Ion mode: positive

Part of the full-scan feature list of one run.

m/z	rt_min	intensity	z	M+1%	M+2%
319.192	7.69	1.8e4	1	19	-
325.211	7.69	1.4e4	-	-	-
872.534	7.69	1.2e4	1	39	17
583.322	7.69	9.1e3	1	30	-
794.588	7.69	7.2e3	-	-	-
802.533	7.69	7.2e3	-	-	-
804.838	7.69	6.9e3	-	-	-
725.830	7.69	6.6e3	-	-	-
344.241	7.69	5.3e3	-	-	-
745.479	7.69	5.2e3	-	-	-
639.386	7.69	4.7e3	1	39	-
824.533	7.69	4.6e3	-	-	-
846.532	7.69	4.5e3	-	-	-
341.161	7.69	4.3e3	-	-	-
577.519	7.69	4.1e3	-	-	-
161.132	7.69	4.0e3	-	-	-
848.539	7.69	4.0e3	-	-	-
623.315	7.70	1.6e4	1	26	-
565.313	7.70	5.5e3	-	-	-
341.304	7.71	8.9e3	1	22	-
624.322	7.71	4.6e3	-	-	-
339.289	7.72	3.5e4	1	20	-
357.299	7.72	1.8e4	1	23	-
722.507	7.72	4.8e3	-	-	-
247.241	7.72	4.6e3	-	-	-
730.537	7.73	1.0e4	-	-	-
733.555	7.73	4.7e3	-	-	-
716.548	7.73	4.6e3	-	-	-
185.115	7.73	6.6e3	-	-	-
415.231	7.73	5.0e3	-	-	-
353.264	7.74	5.2e3	-	-	-
665.465	7.74	7.2e3	-	-	-
672.519	7.75	5.8e3	1	38	-
427.303	7.75	5.7e3	-	-	-
406.264	7.76	5.7e3	-	-	-
371.261	7.76	5.1e3	-	-	-
236.070	7.76	3.9e3	-	-	-
835.664	7.77	4.5e3	-	-	-
400.303	7.77	4.1e3	-	-	-
383.204	7.77	4.3e3	-	-	-
489.361	7.78	7.2e3	-	-	-
510.355	7.79	1.0e4	1	23	-
361.233	7.79	1.2e4	-	-	-
488.358	7.80	2.9e4	-	-	-
210.127	7.80	1.0e4	1	23	-
552.402	7.80	1.9e4	1	25	-
584.473	7.80	8.7e3	1	33	-
574.386	7.81	1.0e4	1	32	-
512.502	7.82	2.3e4	1	31	-
165.990	7.82	1.1e4	-	-	-
331.262	7.82	7.8e3	-	-	-
357.299	7.82	2.3e4	1	20	-
413.267	7.82	1.1e4	-	-	-
540.448	7.82	1.0e4	-	-	-
441.251	7.82	5.0e3	-	-	-
545.402	7.82	4.1e3	-	-	-
339.289	7.83	3.9e4	1	21	-
265.253	7.83	1.7e4	-	-	-
379.282	7.83	1.7e4	1	21	-
665.465	7.83	7.3e3	-	-	-
536.370	7.83	1.5e4	-	-	-
558.355	7.83	6.4e3	-	-	-
247.241	7.83	5.6e3	-	-	-
167.987	7.84	4.4e3	-	-	-
383.201	7.84	4.0e3	-	-	-
501.374	7.84	6.4e3	1	33	-
307.263	7.85	3.5e4	1	21	-
578.417	7.85	1.6e4	1	25	-
496.423	7.85	7.7e3	-	-	-
600.399	7.85	6.4e3	-	-	-
749.524	7.85	5.3e3	-	-	-
718.572	7.85	4.3e3	-	-	-
194.153	7.85	1.5e4	-	-	-
363.182	7.85	1.2e4	-	-	-
365.176	7.85	4.2e3	-	-	-
351.225	7.85	4.1e3	-	-	-
802.518	7.85	3.9e3	-	-	-
452.392	7.86	4.1e3	-	-	-
98.961	7.87	1.7e4	-	-	-
457.349	7.87	9.4e3	1	28	-
747.597	7.87	4.7e3	-	-	-
772.610	7.87	4.7e3	-	-	-
539.350	7.87	4.1e4	1	25	-
867.539	7.87	1.7e4	-	-	-
728.577	7.87	1.1e4	-	-	-
355.068	7.87	9.4e3	1	34	-
391.340	7.87	4.6e3	-	-	-
559.130	7.88	2.5e4	1	41	29
99.513	7.88	1.2e4	-	-	-
371.099	7.88	1.0e4	1	33	22
387.304	7.88	4.8e3	-	-	-
882.491	7.88	4.4e3	-	-	-
69.994	7.88	4.2e3	-	-	-
539.345	7.88	3.9e4	1	27	-
91.505	7.88	1.5e4	-	-	-
369.295	7.88	5.9e3	-	-	-
868.542	7.89	7.6e3	-	-	-
796.513	7.89	4.9e3	-	-	-
770.499	7.89	6.3e3	-	-	-
889.524	7.90	1.5e4	-	-	-
148.086	7.90	4.6e3	-	-	-
798.538	7.91	1.6e4	1	30	-
666.478	7.91	7.7e3	-	-	-
359.241	7.91	5.6e3	-	-	-
627.531	7.91	4.5e3	-	-	-
741.531	7.91	1.2e4	-	-	-
703.843	7.91	6.3e3	-	-	-
472.363	7.91	5.7e3	-	-	-
825.479	7.91	5.1e3	1	65	38
893.554	7.91	5.1e3	1	43	-
748.525	7.92	1.2e4	-	-	-
141.984	7.92	3.5e4	-	-	-
100.956	7.92	7.2e3	-	-	-
428.334	7.92	6.7e3	-	-	-
835.659	7.92	5.4e3	-	-	-
100.510	7.93	5.4e3	-	-	-
140.997	7.93	1.3e4	-	-	-
821.526	7.94	7.0e3	-	-	-
142.988	7.94	5.8e3	-	-	-
328.319	7.94	4.4e3	-	-	-
329.270	7.94	4.3e3	2	41	-
489.361	7.95	7.6e3	-	-	-
904.473	7.95	4.3e3	-	-	-
184.985	7.96	1.5e4	-	-	-
143.959	7.96	9.3e3	-	-	-
236.070	7.96	5.1e3	-	-	-
718.559	7.96	4.2e3	-	-	-
724.519	7.97	1.1e4	-	-	-
217.104	7.97	7.0e3	-	-	-
890.527	7.97	6.7e3	-	-	-
186.981	7.98	5.9e3	-	-	-
516.343	7.98	1.6e4	1	24	-
538.335	7.98	7.3e3	-	-	-
770.501	7.98	7.2e3	-	-	-
517.341	7.98	3.9e3	-	-	-
667.562	7.99	4.9e3	-	-	-
236.073	7.99	5.5e3	-	-	-
359.238	7.99	5.3e3	-	-	-
145.954	7.99	4.0e3	-	-	-
706.589	8.00	1.5e4	-	-	-
125.987	8.01	2.7e4	-	-	-
284.298	8.01	2.1e4	-	-	-
241.883	8.01	7.5e3	-	-	-
393.212	8.01	7.5e3	-	-	-
256.261	8.01	7.0e3	-	-	-
280.096	8.01	5.5e3	-	-	-
333.278	8.01	1.8e4	-	-	-
389.198	8.01	8.3e3	-	-	-
735.582	8.01	6.3e3	1	21	-
734.566	8.02	2.5e4	-	-	-
744.557	8.02	2.0e4	-	-	-
542.358	8.02	1.5e4	1	24	-
760.864	8.02	1.3e4	1	7	-
498.488	8.02	1.2e4	1	30	-
746.594	8.02	1.1e4	-	-	-
377.243	8.02	5.8e3	1	21	-
813.681	8.02	5.6e3	-	-	-
496.375	8.02	4.7e3	-	-	-
718.571	8.02	4.5e3	1	69	-
718.551	8.03	4.4e3	-	-	-
422.300	8.03	4.1e3	-	-	-
184.073	8.04	2.5e4	-	-	-
540.535	8.05	1.6e4	1	33	-
538.423	8.05	7.7e3	1	28	-
428.333	8.06	5.8e3	-	-	-
560.409	8.06	5.4e3	-	-	-
330.283	8.06	4.8e3	-	-	-
111.020	8.07	4.5e3	-	-	-
774.609	8.07	4.1e3	1	36	-
564.437	8.08	6.7e3	1	34	-
586.418	8.08	4.0e3	1	43	29
770.500	8.09	8.2e3	-	-	-
792.579	8.09	7.9e3	-	-	-
395.219	8.09	2.2e4	1	22	39
236.070	8.10	6.1e3	-	-	-
794.586	8.10	5.2e3	-	-	-
750.535	8.10	4.1e3	-	-	-
701.557	8.11	2.2e4	-	-	-
550.422	8.11	4.9e3	-	-	-
713.437	8.11	4.6e3	-	-	-
702.560	8.13	9.8e3	-	-	-
546.392	8.13	4.6e3	1	28	-
339.286	8.13	5.3e3	1	21	-
824.549	8.14	5.3e3	-	-	-
493.312	8.14	3.9e4	1	25	4
768.570	8.14	3.0e4	1	24	-
581.365	8.14	2.8e4	1	26	-
265.253	8.14	2.4e4	1	19	-
872.534	8.14	2.1e4	1	42	-
850.551	8.14	2.1e4	1	36	15
625.390	8.14	1.8e4	1	34	-
820.522	8.14	1.8e4	-	-	-
380.208	8.14	1.5e4	1	23	38
339.182	8.14	1.1e4	1	18	34
725.830	8.14	1.1e4	-	-	-
740.528	8.14	9.1e3	-	-	-
666.477	8.14	9.1e3	1	39	-
851.548	8.14	7.3e3	1	42	-
301.075	8.14	6.9e3	1	18	-
247.244	8.14	4.9e3	-	-	-
